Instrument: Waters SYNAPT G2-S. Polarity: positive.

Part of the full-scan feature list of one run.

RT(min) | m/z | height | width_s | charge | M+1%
4.99 | 251.165 | 1.7e3 | 12 | - | -
4.99 | 289.103 | 1.7e3 | 16 | - | -
4.99 | 305.185 | 1.6e3 | 23 | - | -
4.99 | 149.096 | 1.6e3 | 16 | - | -
4.99 | 523.082 | 1.5e3 | 20 | - | -
4.99 | 573.056 | 1.5e3 | 16 | - | -
4.99 | 199.021 | 1.3e3 | 16 | - | -
4.99 | 121.102 | 1.2e3 | 20 | - | -
4.99 | 179.035 | 1.0e3 | 16 | - | -
4.99 | 341.034 | 8.6e2 | 23 | - | -
4.99 | 191.941 | 7.5e2 | 81 | - | -
4.99 | 263.127 | 7.3e2 | 28 | - | -
4.99 | 465.170 | 5.7e2 | 33 | - | -
4.99 | 196.976 | 4.6e2 | 28 | - | -
4.99 | 124.957 | 4.6e2 | 36 | - | -
4.99 | 229.156 | 3.5e2 | 23 | - | -
4.99 | 213.923 | 2.8e2 | 64 | - | -
4.99 | 235.166 | 2.5e2 | 28 | - | -
4.99 | 130.008 | 2.5e2 | 41 | - | -
4.99 | 143.959 | 2.3e2 | 28 | - | -
4.99 | 194.930 | 2.0e2 | 31 | - | -
5.07 | 181.086 | 9.0e2 | 20 | - | -
5.07 | 213.110 | 4.6e2 | 24 | - | -
5.07 | 149.908 | 2.4e2 | 33 | - | -
5.07 | 103.956 | 2.4e2 | 64 | - | -
5.07 | 171.100 | 2.0e2 | 48 | - | -
5.13 | 467.190 | 5.0e2 | 15 | - | -
5.13 | 345.181 | 2.0e2 | 28 | - | -
5.20 | 429.172 | 1.3e3 | 15 | - | -
5.20 | 370.222 | 8.6e2 | 28 | - | -
5.20 | 383.132 | 8.1e2 | 24 | - | -
5.20 | 149.060 | 6.7e2 | 61 | - | -
5.20 | 286.923 | 6.3e2 | 16 | - | -
5.20 | 223.907 | 5.2e2 | 140 | - | -
5.26 | 235.169 | 1.8e3 | 20 | - | -
5.26 | 297.167 | 1.5e3 | 16 | - | -
5.26 | 142.967 | 8.8e2 | 40 | - | -
5.26 | 399.158 | 3.1e2 | 41 | - | -
5.32 | 214.918 | 5.1e2 | 56 | - | -
5.32 | 179.917 | 3.3e2 | 76 | - | -
5.32 | 108.963 | 3.2e2 | 44 | - | -
5.40 | 407.131 | 1.7e3 | 24 | - | -
5.40 | 331.209 | 7.5e2 | 28 | - | -
5.40 | 179.064 | 4.3e2 | 71 | - | -
5.40 | 290.857 | 2.4e2 | 36 | - | -
5.45 | 305.185 | 1.2e3 | 20 | - | -
5.45 | 144.992 | 9.3e2 | 254 | - | -
5.45 | 187.126 | 4.5e2 | 220 | - | -
5.45 | 173.983 | 3.3e2 | 72 | - | -
5.45 | 124.086 | 3.1e2 | 56 | - | -
5.45 | 197.909 | 2.2e2 | 33 | - | -
5.53 | 473.198 | 1.5e3 | 20 | - | -
5.53 | 217.084 | 9.3e2 | 16 | - | -
5.53 | 156.042 | 4.5e2 | 48 | - | -
5.53 | 101.940 | 3.5e2 | 31 | - | -
5.59 | 159.957 | 1.1e3 | 205 | - | -
5.59 | 233.115 | 7.4e2 | 48 | - | -
5.59 | 158.003 | 1.8e2 | 36 | - | -
5.67 | 345.188 | 1.1e3 | 15 | - | -
5.73 | 129.067 | 1.8e3 | 20 | - | -
5.73 | 232.987 | 9.0e2 | 15 | - | -
5.73 | 167.070 | 6.8e2 | 20 | - | -
5.79 | 223.132 | 1.2e3 | 28 | - | -
5.79 | 407.166 | 7.1e2 | 25 | - | -
5.79 | 307.159 | 4.8e2 | 28 | - | -
5.86 | 269.135 | 1.2e3 | 36 | - | -
5.86 | 425.178 | 7.3e2 | 24 | - | -
5.86 | 117.960 | 3.7e2 | 20 | - | -
5.92 | 467.189 | 1.4e3 | 32 | - | -
5.92 | 293.172 | 1.2e3 | 28 | - | -
5.92 | 236.168 | 9.8e2 | 44 | - | -
5.92 | 155.086 | 8.8e2 | 57 | - | -
5.92 | 153.068 | 5.6e2 | 45 | - | -
6.00 | 283.115 | 1.1e3 | 35 | - | -
6.00 | 499.214 | 8.7e2 | 24 | - | -
6.00 | 414.268 | 5.4e2 | 65 | - | -
6.00 | 215.143 | 4.7e2 | 28 | - | -
6.06 | 203.143 | 1.7e3 | 45 | - | -
6.06 | 201.164 | 1.6e3 | 74 | - | -
6.06 | 427.158 | 1.5e3 | 13 | - | -
6.06 | 239.163 | 1.5e3 | 57 | - | -
6.06 | 433.146 | 1.3e3 | 25 | - | -
6.06 | 217.123 | 1.3e3 | 49 | - | -
6.06 | 131.951 | 5.3e2 | 136 | - | -
6.14 | 107.086 | 1.8e3 | 61 | - | -
6.14 | 128.062 | 1.6e3 | 45 | - | -
6.14 | 203.071 | 1.1e3 | 20 | - | -
6.14 | 187.112 | 8.8e2 | 54 | - | -
6.14 | 141.070 | 8.4e2 | 74 | - | -
6.14 | 165.070 | 8.3e2 | 40 | - | -
6.14 | 185.132 | 8.0e2 | 91 | - | -
6.20 | 135.081 | 1.6e3 | 41 | - | -
6.20 | 462.267 | 1.5e3 | 17 | - | -
6.20 | 233.154 | 1.5e3 | 57 | - | -
6.20 | 275.201 | 1.3e3 | 57 | - | -
6.20 | 143.086 | 1.0e3 | 81 | - | -
6.20 | 191.144 | 9.1e2 | 35 | - | -
6.20 | 410.268 | 7.2e2 | 25 | - | -
6.20 | 501.209 | 5.5e2 | 25 | - | -
6.26 | 195.138 | 1.6e3 | 29 | - | -
6.26 | 429.170 | 1.2e3 | 34 | - | -
6.26 | 428.278 | 6.2e2 | 25 | - | -
6.34 | 137.096 | 1.7e3 | 34 | - | -
6.34 | 245.153 | 1.6e3 | 41 | - | -
6.34 | 147.080 | 1.6e3 | 42 | - | -
6.34 | 361.200 | 1.3e3 | 62 | - | -
6.34 | 177.127 | 1.2e3 | 69 | - | -
6.34 | 157.101 | 1.1e3 | 49 | - | -
6.34 | 183.117 | 7.8e2 | 42 | - | -
6.34 | 289.179 | 7.1e2 | 29 | - | -
6.40 | 509.235 | 1.1e3 | 37 | - | -
6.40 | 171.117 | 1.1e3 | 41 | - | -
6.40 | 273.185 | 9.5e2 | 45 | - | -
6.40 | 189.127 | 7.5e2 | 91 | - | -
6.40 | 351.178 | 7.4e2 | 46 | - | -
6.40 | 141.019 | 6.4e2 | 86 | - | -
6.48 | 335.185 | 1.8e3 | 25 | - | -
6.48 | 179.143 | 1.8e3 | 25 | - | -
6.48 | 509.272 | 1.7e3 | 17 | - | -
6.48 | 175.112 | 1.6e3 | 74 | - | -
6.48 | 311.146 | 1.5e3 | 45 | - | -
6.48 | 551.280 | 1.5e3 | 17 | - | -
6.48 | 363.178 | 1.4e3 | 54 | - | -
6.48 | 353.194 | 1.3e3 | 57 | - | -
6.48 | 427.193 | 1.2e3 | 49 | - | -
6.48 | 163.112 | 1.1e3 | 69 | - | -
6.48 | 305.174 | 1.0e3 | 45 | - | -
6.48 | 393.224 | 1.0e3 | 66 | - | -
6.48 | 395.240 | 9.7e2 | 74 | - | -
6.48 | 425.215 | 8.8e2 | 41 | - | -
6.48 | 339.178 | 8.5e2 | 66 | - | -
6.48 | 173.096 | 8.4e2 | 64 | - | -
6.48 | 595.348 | 8.1e2 | 34 | - | -
6.48 | 243.138 | 8.0e2 | 44 | - | -
6.48 | 123.080 | 7.0e2 | 29 | - | -
6.54 | 295.227 | 1.5e3 | 29 | - | -
6.54 | 177.091 | 1.3e3 | 29 | - | -
6.54 | 261.147 | 1.3e3 | 69 | - | -
6.54 | 205.122 | 8.0e2 | 91 | - | -
6.54 | 185.116 | 8.0e2 | 82 | - | -
6.54 | 333.167 | 7.8e2 | 50 | - | -
6.54 | 337.164 | 7.6e2 | 53 | - | -
6.54 | 293.174 | 6.4e2 | 42 | - | -
6.62 | 263.163 | 1.5e3 | 49 | - | -
6.62 | 249.148 | 1.5e3 | 62 | - | -
6.62 | 249.185 | 1.3e3 | 62 | - | -
6.62 | 353.246 | 1.1e3 | 17 | - | -
6.62 | 319.152 | 8.7e2 | 34 | - | -
6.62 | 333.207 | 6.1e2 | 49 | - | -
6.68 | 235.169 | 1.6e3 | 37 | - | -
6.68 | 475.191 | 1.2e3 | 29 | - | -
6.68 | 149.133 | 1.2e3 | 74 | - | -
6.68 | 377.193 | 1.1e3 | 24 | - | -
6.68 | 375.213 | 5.5e2 | 20 | - | -
6.74 | 446.289 | 1.7e3 | 15 | - | -
6.74 | 193.122 | 1.6e3 | 29 | - | -
6.74 | 291.157 | 1.2e3 | 94 | - | -
6.74 | 307.189 | 1.1e3 | 62 | - | -
6.74 | 121.065 | 9.6e2 | 86 | - | -
6.74 | 165.127 | 8.4e2 | 37 | - | -
6.74 | 225.184 | 8.2e2 | 20 | - | -
6.74 | 259.168 | 6.9e2 | 52 | - | -
6.82 | 175.148 | 1.0e3 | 78 | - | -
6.82 | 487.228 | 9.2e2 | 24 | - | -
6.82 | 309.167 | 7.8e2 | 40 | - | -
6.82 | 301.075 | 7.8e2 | 89 | - | -
6.88 | 386.290 | 1.7e3 | 24 | - | -
6.88 | 382.258 | 1.5e3 | 57 | - | -
6.88 | 347.183 | 1.4e3 | 24 | - | -
6.88 | 531.293 | 1.0e3 | 42 | - | -
6.88 | 391.210 | 9.3e2 | 37 | - | -
6.88 | 303.195 | 8.8e2 | 25 | - | -
6.88 | 429.242 | 8.7e2 | 25 | - | -
6.88 | 166.085 | 5.6e2 | 45 | - | -
6.88 | 153.068 | 5.0e2 | 24 | - | -
6.88 | 211.148 | 4.5e2 | 33 | - | -
7.02 | 455.223 | 1.3e3 | 25 | - | -
7.02 | 379.211 | 1.3e3 | 32 | - | -
7.02 | 213.164 | 1.1e3 | 65 | - | -
7.02 | 459.197 | 1.0e3 | 37 | - | -
7.02 | 231.175 | 7.1e2 | 40 | - | -
7.10 | 325.162 | 1.8e3 | 24 | - | -
7.10 | 483.215 | 5.0e2 | 20 | - | -
7.16 | 467.225 | 1.0e3 | 33 | - | -
7.16 | 303.232 | 6.8e2 | 33 | - | -
7.16 | 201.956 | 5.5e2 | 53 | - | -
7.22 | 337.235 | 1.1e3 | 12 | - | -
7.22 | 158.961 | 3.5e2 | 28 | - | -
7.29 | 455.263 | 1.3e3 | 12 | - | -
7.29 | 308.207 | 8.2e2 | 24 | - | -
7.29 | 289.178 | 7.3e2 | 37 | - | -
7.29 | 225.147 | 6.5e2 | 24 | - | -
7.29 | 162.113 | 4.4e2 | 35 | - | -
7.29 | 110.009 | 4.4e2 | 28 | - | -
7.35 | 335.185 | 1.4e3 | 16 | - | -
7.35 | 469.240 | 1.2e3 | 37 | - | -
7.35 | 495.254 | 1.0e3 | 20 | - | -
7.35 | 277.143 | 7.7e2 | 43 | - | -
7.35 | 345.204 | 5.7e2 | 44 | - | -
7.35 | 179.143 | 5.5e2 | 25 | - | -
7.35 | 112.967 | 4.6e2 | 100 | - | -
7.35 | 185.114 | 4.2e2 | 59 | - | -
7.35 | 145.955 | 4.1e2 | 23 | - | -
7.35 | 117.935 | 3.3e2 | 21 | - | -
7.35 | 361.147 | 3.2e2 | 25 | - | -
7.43 | 441.187 | 7.0e2 | 24 | - | -
7.43 | 507.256 | 6.8e2 | 13 | - | -
7.43 | 101.965 | 4.9e2 | 40 | - | -
7.43 | 537.262 | 4.8e2 | 28 | - | -
7.49 | 149.023 | 9.0e2 | 16 | - | -
7.49 | 319.225 | 4.2e2 | 21 | - | -
7.49 | 140.962 | 3.0e2 | 95 | - | -
7.57 | 493.276 | 1.7e3 | 24 | 1 | 25
7.57 | 537.301 | 1.3e3 | 12 | - | -
7.57 | 230.248 | 1.1e3 | 23 | - | -
7.57 | 233.078 | 2.4e2 | 44 | - | -
7.57 | 226.158 | 2.4e2 | 48 | - | -
7.62 | 323.182 | 1.1e3 | 31 | - | -
7.62 | 265.143 | 6.6e2 | 20 | - | -
7.62 | 209.153 | 2.5e2 | 35 | - | -
7.62 | 263.238 | 2.0e2 | 15 | - | -
7.68 | 491.260 | 1.1e3 | 20 | - | -
7.68 | 140.993 | 7.4e2 | 31 | - | -
7.68 | 277.177 | 4.0e2 | 67 | - | -
7.68 | 352.254 | 2.7e2 | 20 | - | -
7.76 | 421.218 | 1.2e3 | 28 | - | -
7.76 | 293.172 | 7.8e2 | 23 | - | -
7.76 | 305.171 | 3.3e2 | 39 | - | -
7.82 | 101.510 | 2.3e2 | 56 | - | -
7.82 | 230.141 | 2.2e2 | 31 | - | -
7.90 | 333.151 | 2.6e2 | 56 | - | -
7.90 | 140.988 | 2.4e2 | 20 | - | -
7.90 | 265.179 | 1.9e2 | 44 | - | -
7.95 | 301.176 | 3.8e2 | 41 | - | -
7.95 | 125.972 | 3.5e2 | 84 | - | -
7.95 | 167.986 | 2.5e2 | 59 | - | -
7.95 | 134.068 | 1.9e2 | 52 | - | -
7.95 | 138.972 | 1.8e2 | 71 | - | -
7.95 | 177.128 | 1.7e2 | 36 | - | -
8.03 | 307.189 | 1.8e3 | 15 | - | -
8.03 | 337.235 | 1.8e3 | 24 | - | -
8.03 | 237.147 | 1.1e3 | 15 | - | -
8.03 | 381.263 | 6.2e2 | 39 | - | -
8.03 | 255.210 | 5.6e2 | 15 | - | -
8.03 | 466.298 | 5.4e2 | 36 | - | -
8.03 | 286.312 | 5.4e2 | 39 | - | -
8.03 | 323.162 | 3.9e2 | 28 | - | -
8.03 | 488.279 | 3.5e2 | 16 | - | -
8.03 | 119.957 | 3.0e2 | 100 | - | -
8.03 | 287.102 | 2.6e2 | 36 | - | -
8.03 | 104.955 | 2.2e2 | 92 | - | -
8.03 | 101.011 | 2.0e2 | 20 | - | -
8.03 | 118.975 | 1.3e2 | 20 | - | -
8.09 | 351.214 | 1.1e3 | 20 | - | -
8.09 | 259.167 | 1.1e3 | 16 | - | -
8.09 | 142.991 | 3.5e2 | 48 | - | -
8.09 | 467.297 | 2.8e2 | 36 | - | -
8.09 | 119.089 | 1.9e2 | 67 | - | -
8.14 | 436.346 | 7.7e2 | 23 | - | -
8.14 | 239.090 | 4.2e2 | 36 | - | -
8.14 | 137.964 | 3.6e2 | 67 | - | -
8.14 | 325.201 | 3.4e2 | 31 | - | -
8.14 | 182.962 | 3.0e2 | 100 | - | -
8.14 | 118.967 | 1.9e2 | 20 | - | -
8.22 | 385.178 | 8.2e2 | 24 | - | -
8.22 | 243.122 | 2.7e2 | 31 | - | -
8.22 | 303.191 | 2.2e2 | 36 | - | -
8.22 | 261.182 | 2.0e2 | 43 | - | -
8.22 | 127.966 | 1.9e2 | 48 | - | -
8.28 | 249.183 | 1.4e3 | 36 | - | -
8.28 | 271.187 | 1.4e3 | 21 | - | -
8.28 | 143.959 | 6.3e2 | 196 | - | -
8.28 | 299.220 | 4.1e2 | 16 | - | -
8.28 | 245.880 | 3.6e2 | 104 | - | -
8.28 | 217.884 | 2.8e2 | 92 | - | -
8.28 | 221.163 | 2.3e2 | 36 | - | -
8.28 | 114.980 | 2.3e2 | 69 | - | -
8.36 | 138.980 | 3.7e2 | 115 | - | -
8.36 | 230.145 | 3.5e2 | 43 | - | -
8.36 | 235.131 | 3.3e2 | 21 | - | -
8.36 | 235.207 | 2.8e2 | 28 | - | -
8.36 | 108.068 | 1.9e2 | 44 | - | -
8.36 | 152.119 | 1.4e2 | 36 | - | -
8.42 | 321.203 | 4.8e2 | 28 | - | -
8.42 | 181.072 | 4.4e2 | 84 | - | -
8.42 | 365.229 | 3.2e2 | 24 | - | -
8.49 | 241.215 | 4.7e2 | 16 | - | -
8.49 | 291.191 | 2.8e2 | 16 | - | -
8.49 | 116.963 | 2.0e2 | 48 | - | -
8.55 | 317.121 | 5.6e2 | 48 | - | -
8.55 | 135.971 | 2.5e2 | 84 | - | -
8.55 | 232.170 | 1.8e2 | 28 | - | -
8.61 | 117.960 | 1.2e3 | 140 | - | -
8.61 | 126.960 | 1.1e3 | 112 | - | -
8.61 | 105.033 | 6.4e2 | 15 | - | -
8.61 | 163.076 | 5.7e2 | 16 | - | -
8.61 | 116.972 | 3.8e2 | 125 | - | -
8.69 | 395.240 | 1.8e3 | 16 | - | -
8.69 | 317.209 | 1.8e3 | 16 | - | -
8.69 | 133.064 | 1.4e3 | 92 | - | -
8.69 | 473.306 | 1.3e3 | 21 | - | -
8.69 | 329.209 | 8.9e2 | 20 | - | -
8.69 | 279.194 | 8.8e2 | 20 | - | -
8.69 | 243.884 | 7.7e2 | 124 | - | -
8.69 | 215.889 | 7.7e2 | 87 | - | -
8.69 | 102.955 | 7.2e2 | 99 | - | -
8.69 | 561.359 | 6.7e2 | 25 | - | -
8.69 | 293.208 | 5.5e2 | 64 | - | -
8.69 | 135.927 | 2.6e2 | 51 | - | -
8.69 | 189.114 | 2.4e2 | 25 | - | -
8.75 | 165.991 | 9.0e2 | 89 | - | -
8.75 | 140.995 | 5.1e2 | 36 | - | -
8.75 | 133.975 | 5.0e2 | 97 | - | -
8.75 | 219.174 | 4.7e2 | 12 | - | -
8.75 | 311.197 | 3.6e2 | 21 | - | -
8.75 | 100.013 | 3.2e2 | 36 | - | -
8.75 | 319.224 | 2.6e2 | 35 | - | -
8.75 | 227.126 | 2.5e2 | 52 | - | -
8.82 | 317.118 | 1.2e3 | 16 | - | -
8.82 | 100.510 | 9.2e2 | 99 | - | -
8.82 | 167.987 | 4.6e2 | 52 | - | -
8.82 | 128.957 | 1.9e2 | 76 | - | -
8.82 | 250.178 | 1.7e2 | 48 | - | -
8.88 | 508.382 | 8.2e2 | 25 | - | -
8.88 | 125.107 | 3.8e2 | 64 | - | -
8.96 | 399.271 | 1.6e3 | 25 | - | -
8.96 | 550.427 | 1.1e3 | 28 | - | -
8.96 | 327.248 | 7.0e2 | 20 | - | -
8.96 | 227.200 | 4.2e2 | 48 | - | -
8.96 | 405.172 | 3.7e2 | 40 | - | -
8.96 | 162.907 | 3.4e2 | 104 | - | -
8.96 | 125.968 | 2.0e2 | 64 | - | -
9.02 | 291.229 | 1.2e3 | 36 | - | -
9.02 | 321.240 | 7.1e2 | 48 | - | -
9.02 | 226.950 | 5.3e2 | 28 | - | -
9.08 | 313.214 | 1.4e3 | 33 | - | -
9.08 | 551.434 | 7.6e2 | 23 | - | -
9.08 | 174.090 | 3.8e2 | 97 | - | -
9.08 | 152.022 | 3.1e2 | 96 | - | -
9.16 | 363.250 | 1.7e3 | 16 | - | -
9.16 | 311.218 | 1.7e3 | 20 | - | -
9.16 | 399.213 | 8.0e2 | 28 | 1 | 33
9.16 | 349.234 | 5.8e2 | 28 | - | -
9.16 | 156.042 | 5.2e2 | 43 | - | -
9.16 | 339.158 | 4.1e2 | 73 | - | -
9.16 | 303.231 | 2.5e2 | 25 | - | -
9.16 | 365.105 | 2.4e2 | 84 | - | -
9.21 | 305.245 | 1.4e3 | 21 | - | -
9.21 | 315.230 | 8.8e2 | 16 | - | -
9.21 | 114.066 | 8.7e2 | 48 | - | -
9.21 | 376.318 | 6.8e2 | 32 | - | -
9.21 | 313.236 | 6.4e2 | 53 | - | -
9.21 | 761.580 | 2.8e2 | 45 | - | -
9.29 | 473.343 | 1.8e3 | 17 | - | -
9.29 | 242.248 | 8.1e2 | 25 | - | -
9.29 | 172.153 | 3.7e2 | 104 | - | -
9.29 | 575.411 | 3.5e2 | 36 | - | -
9.29 | 235.207 | 3.4e2 | 32 | - | -
9.29 | 317.136 | 2.2e2 | 33 | - | -
9.35 | 357.240 | 1.4e3 | 20 | - | -
9.35 | 343.131 | 1.2e3 | 25 | - | -
9.35 | 236.168 | 8.9e2 | 160 | - | -
9.35 | 220.111 | 7.4e2 | 89 | - | -
9.35 | 622.468 | 6.2e2 | 23 | - | -
9.35 | 185.115 | 6.0e2 | 71 | - | -
9.35 | 218.106 | 5.8e2 | 36 | - | -
9.35 | 193.133 | 4.9e2 | 56 | - | -
9.35 | 362.763 | 4.7e2 | 68 | - | -
9.35 | 393.295 | 4.1e2 | 53 | - | -
9.35 | 338.108 | 3.1e2 | 36 | - | -
9.35 | 154.097 | 2.8e2 | 48 | - | -
9.35 | 285.814 | 2.2e2 | 28 | - | -
9.43 | 199.181 | 1.2e3 | 288 | - | -
9.43 | 284.815 | 8.8e2 | 48 | - | -
9.43 | 379.114 | 4.1e2 | 23 | - | -
9.43 | 359.104 | 3.8e2 | 20 | - | -
9.43 | 338.341 | 3.8e2 | 84 | - | -
9.43 | 343.221 | 3.5e2 | 36 | - | -
9.43 | 291.156 | 2.7e2 | 28 | - | -
9.43 | 333.334 | 2.6e2 | 97 | - | -
9.43 | 405.260 | 2.2e2 | 28 | - | -
9.49 | 327.100 | 1.8e3 | 23 | - | -
9.49 | 373.234 | 1.4e3 | 25 | - | -
9.49 | 285.132 | 7.1e2 | 33 | - | -
9.49 | 351.253 | 7.0e2 | 36 | - | -
9.49 | 239.088 | 7.0e2 | 101 | - | -
9.49 | 407.276 | 7.0e2 | 15 | - | -
9.49 | 319.261 | 6.9e2 | 20 | - | -
9.49 | 595.344 | 6.9e2 | 25 | - | -
9.49 | 242.848 | 5.1e2 | 71 | - | -
9.49 | 457.350 | 4.6e2 | 23 | - | -
9.49 | 664.514 | 4.4e2 | 28 | - | -
9.49 | 427.245 | 4.4e2 | 25 | - | -
9.49 | 745.594 | 3.4e2 | 20 | - | -
9.49 | 665.518 | 3.2e2 | 32 | - | -
9.49 | 316.761 | 3.1e2 | 53 | - | -
9.49 | 229.104 | 2.7e2 | 61 | - | -
9.49 | 127.087 | 2.4e2 | 107 | - | -
9.55 | 339.250 | 9.9e2 | 20 | - | -
9.55 | 427.303 | 9.7e2 | 25 | - | -
